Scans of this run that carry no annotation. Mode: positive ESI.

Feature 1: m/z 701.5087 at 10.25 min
# peak_mz	Rel. Int.
117.0920	3
200.1236	3
252.8284	2
267.1193	2
327.2307	5
345.2003	2
365.1307	4
401.2408	2
419.2507	23
420.2603	6
669.9359	3
679.4595	3
698.4493	19
698.5470	6
698.9642	11
699.4780	15
699.9791	17
701.5108	100

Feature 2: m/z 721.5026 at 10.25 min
# peak_mz	Rel. Int.
301.2179	6
419.2491	11
439.2005	7
495.2624	5
496.2694	9
551.3284	8
607.3874	8
663.4524	11
664.4525	7
675.4880	23
676.4883	13
685.3470	6
685.4366	100
686.4396	17
719.5046	5
719.8098	3
719.9813	5
721.5080	16

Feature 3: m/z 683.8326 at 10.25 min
# peak_mz	Rel. Int.
81.0309	73
99.0795	55
117.0911	67
186.1238	99
247.8273	55
325.2173	74
366.1379	64
389.2512	89
409.2652	67
438.2895	74
447.2897	85
467.3064	80
495.2677	57
505.3305	59
563.3748	64
663.4500	72
664.4518	67
679.4636	100

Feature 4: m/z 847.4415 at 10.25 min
# peak_mz	Rel. Int.
117.0889	5
183.0656	7
190.9024	5
397.2779	6
679.5271	100
680.5306	62
681.5407	18
687.1334	5
687.4630	6
843.5573	34
843.6583	10
844.0645	33
844.5842	38
845.0782	19
845.4362	5
845.5925	19
845.6633	6
847.4355	13

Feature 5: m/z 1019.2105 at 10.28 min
# peak_mz	Rel. Int.
81.0294	1
87.0438	1
505.3324	2
563.3783	1
621.4189	2
679.4648	2
737.5029	2
795.5471	2
796.5441	1
853.5914	2
911.6255	1
1015.2109	2
1015.7067	4
1016.2302	11
1016.7325	13
1017.2333	7
1017.6844	18
1019.2121	100

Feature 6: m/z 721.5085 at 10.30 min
# peak_mz	Rel. Int.
327.0774	2
383.1425	4
439.2041	10
440.2046	2
495.2667	12
496.2698	4
551.3299	8
552.3320	3
607.3917	11
608.3896	3
663.4554	20
664.4601	7
675.4921	2
685.4366	100
686.4410	12
703.4434	1
719.4961	1
721.5047	11

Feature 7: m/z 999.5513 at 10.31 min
# peak_mz	Rel. Int.
337.0275	1
337.1048	100
338.1074	17
339.1108	3
685.4368	16
686.4355	6
687.4404	2
999.5637	1

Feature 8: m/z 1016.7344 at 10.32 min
# peak_mz	Rel. Int.
87.0446	16
99.0792	11
117.0921	18
447.2913	23
505.3358	19
563.3760	27
621.4196	30
679.4634	27
737.5021	23
738.5065	16
795.5490	20
796.5536	14
853.5879	20
911.6249	19
969.6679	13
1014.2620	13
1015.2133	15
1016.7319	100

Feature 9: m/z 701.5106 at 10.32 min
# peak_mz	Rel. Int.
117.0872	3
206.1429	6
307.2682	5
327.2301	4
365.1354	5
385.2365	5
419.2514	29
420.2534	5
421.2604	4
621.4211	4
697.5215	4
698.4498	16
698.5472	4
698.9524	18
699.4743	17
699.5378	5
699.9810	12
701.5117	100

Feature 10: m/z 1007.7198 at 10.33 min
# peak_mz	Rel. Int.
87.0427	42
99.0793	37
101.0943	44
117.0902	79
157.1227	47
233.1712	33
244.1706	34
273.1880	100
302.2116	52
360.2513	50
447.2892	44
563.3710	50
621.4355	38
679.4623	54
680.4621	31
737.5074	45
795.5486	65
853.5858	53

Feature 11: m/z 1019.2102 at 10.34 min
# peak_mz	Rel. Int.
117.0906	1
447.2905	1
505.3342	1
563.3752	1
621.4189	1
679.4616	2
737.5032	2
795.5423	1
853.5878	1
911.6287	1
912.6290	1
1015.2081	1
1015.7108	2
1016.2316	11
1016.7332	12
1017.2347	8
1017.6891	7
1019.2110	100

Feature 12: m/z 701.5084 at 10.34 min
# peak_mz	Rel. Int.
327.2263	8
365.1446	9
387.2442	4
401.2439	6
407.2585	5
417.2545	5
419.2526	45
454.3450	4
687.1393	5
698.4534	29
698.5546	5
698.9479	26
699.3709	6
699.4763	27
699.5423	6
699.9195	5
699.9790	15
701.5156	100

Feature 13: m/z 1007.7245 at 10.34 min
# peak_mz	Rel. Int.
99.0793	60
101.0975	66
117.0889	44
157.1197	52
175.1314	87
233.1743	55
244.1644	85
273.1897	97
302.2109	100
331.2335	45
389.2500	46
447.2946	61
505.3579	65
621.4173	47
679.4639	67
737.5034	67
795.5519	58
853.5844	61

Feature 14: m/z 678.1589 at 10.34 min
# peak_mz	Rel. Int.
117.0915	19
175.1326	18
247.8273	22
337.1033	48
365.1352	100
366.1379	17
380.2455	19
389.2512	20
409.2693	20
439.2066	15
447.2914	28
467.3103	16
495.2677	16
496.3283	18
505.3321	16
551.3221	19
607.3961	16
663.4518	41

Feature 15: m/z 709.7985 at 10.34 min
# peak_mz	Rel. Int.
87.0452	5
365.1366	100
366.1380	21
367.1485	6
686.8032	64
687.0720	6
687.1365	94
687.4727	49
687.8052	26
688.1396	14
705.4791	5
705.8020	16
706.1534	31
706.4838	40
706.5569	7
706.8199	22
707.4882	10
707.5355	9

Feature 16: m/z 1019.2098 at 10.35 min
# peak_mz	Rel. Int.
87.0443	1
389.2484	1
447.2961	1
563.3771	2
621.4188	1
679.4598	2
737.4991	2
795.5435	2
853.5814	1
911.6362	1
969.6725	1
1015.2138	1
1015.7042	1
1016.2288	12
1016.7316	16
1017.2328	9
1017.6876	7
1019.2108	100

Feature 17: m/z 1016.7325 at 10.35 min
# peak_mz	Rel. Int.
117.0913	16
175.1321	14
233.1739	12
389.2520	16
447.2895	12
505.3342	15
563.3740	23
621.4142	23
679.4645	34
737.5000	31
795.5440	25
796.5363	16
853.5843	20
911.6309	14
969.6663	14
1013.7535	12
1015.2077	16
1016.7305	100

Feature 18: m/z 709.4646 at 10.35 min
# peak_mz	Rel. Int.
365.1355	100
366.1389	23
686.7985	49
687.1327	80
687.4731	38
687.8055	26
688.1415	6
705.4785	13
705.5710	11
705.8140	37
706.0833	5
706.1448	39
706.4876	38
706.5754	10
706.7824	10
706.8313	24
707.4310	6
707.5002	13

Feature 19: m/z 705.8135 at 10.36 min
# peak_mz	Rel. Int.
117.0890	6
215.1449	6
233.1709	6
312.6890	7
337.1022	7
365.1370	100
366.1401	19
420.2563	7
686.4660	7
686.8024	67
687.1379	57
687.4757	31
687.8061	12
702.5161	25
703.5103	10
703.8193	9
704.1720	11
705.8097	67

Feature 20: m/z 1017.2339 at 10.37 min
# peak_mz	Rel. Int.
233.1739	15
447.2939	22
505.3324	25
563.3709	29
621.4131	31
679.4575	38
737.4997	47
795.5488	38
796.5541	19
853.5912	39
854.5884	17
911.6365	25
912.6329	16
1013.7559	21
1014.7678	15
1015.1993	22
1015.7173	32
1017.2390	100

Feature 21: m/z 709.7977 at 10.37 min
# peak_mz	Rel. Int.
365.1354	100
366.1416	20
686.8024	76
687.0341	5
687.1384	61
687.4733	45
687.8083	25
688.1578	6
705.8100	5
705.8400	5
706.1516	50
706.4851	63
706.5713	7
706.8186	31
707.1492	12
707.4849	16
707.5370	6
707.5663	6

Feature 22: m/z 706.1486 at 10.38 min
# peak_mz	Rel. Int.
233.1752	4
305.2010	4
365.1357	100
366.1388	16
408.2538	4
686.8033	31
687.1365	39
687.4703	25
687.8027	5
688.1418	9
702.5165	6
703.5157	5
703.5565	4
703.8204	11
704.1508	12
704.4952	14
704.5615	5
706.1467	83

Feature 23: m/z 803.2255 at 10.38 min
# peak_mz	Rel. Int.
99.0756	7
101.0950	5
117.0904	9
175.1345	7
186.1212	7
244.1662	6
337.0915	6
409.2700	5
687.1429	6
795.5476	6
799.5419	8
799.6044	6
800.5469	15
800.9008	14
801.2178	7
801.5745	26
801.6616	7
803.2227	100

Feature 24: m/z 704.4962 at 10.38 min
# peak_mz	Rel. Int.
87.0418	11
115.0722	8
157.1214	7
186.1267	7
273.1898	9
365.1358	100
366.1386	21
417.2586	8
419.2605	13
445.2674	10
686.7942	28
687.1321	27
687.4850	11
687.8151	8
701.1182	7
701.5126	25
702.5173	26
704.5027	14

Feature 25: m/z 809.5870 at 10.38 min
# peak_mz	Rel. Int.
87.0417	17
117.0904	11
131.0284	14
283.2576	32
284.2638	14
337.1088	17
460.2761	14
529.3553	13
530.3654	11
687.1447	10
742.5391	23
743.5371	13
783.8701	12
805.5298	14
806.5432	31
807.5406	17
807.8773	12
809.5884	100

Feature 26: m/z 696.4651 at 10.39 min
# peak_mz	Rel. Int.
87.0430	13
115.0760	12
157.1217	12
175.1349	22
200.1203	13
385.2370	23
416.3217	13
561.3530	9
630.5508	8
679.4579	10
692.7963	12
693.1240	8
693.4542	8
693.5613	63
694.4777	21
694.5607	31
694.8155	12
696.4682	100

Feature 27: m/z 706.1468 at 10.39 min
# peak_mz	Rel. Int.
87.0436	9
117.0886	7
302.2060	7
365.1347	79
366.1415	22
503.3185	5
619.3972	5
677.4545	5
686.7999	26
687.1357	37
687.4709	26
687.8053	9
702.5227	4
703.5173	6
703.8151	8
704.1536	14
704.4819	20
706.1459	100

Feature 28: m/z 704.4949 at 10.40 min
# peak_mz	Rel. Int.
81.0313	13
87.0444	17
117.0925	15
286.8578	12
313.2077	10
365.1360	100
366.1391	17
417.2625	19
495.3225	14
554.8757	12
621.4152	14
686.8031	35
687.1397	16
698.8295	11
701.5268	25
702.4533	10
702.5116	14
704.4901	34

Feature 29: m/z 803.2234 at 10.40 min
# peak_mz	Rel. Int.
157.1247	6
306.2031	7
325.8912	5
429.2727	5
447.2897	6
460.2809	6
487.3277	6
504.3227	6
583.4006	5
663.4909	5
799.5482	11
800.4664	7
800.5502	13
800.8984	12
801.2197	24
801.5723	42
801.6797	7
803.2233	100

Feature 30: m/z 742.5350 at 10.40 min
# peak_mz	Rel. Int.
99.0808	10
157.1276	8
226.9554	8
337.1153	9
401.2316	8
429.2910	9
460.2788	68
461.2806	29
685.4999	10
686.8012	100
687.1337	89
687.4759	52
687.7945	26
701.4972	19
739.5291	19
739.5703	18
740.5780	15
742.5328	100

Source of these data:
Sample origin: Homo sapiens
Acquired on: maXis
Material: feces
Title: Danone fermentation study
Keywords: fecal, fermentation, fermented foods
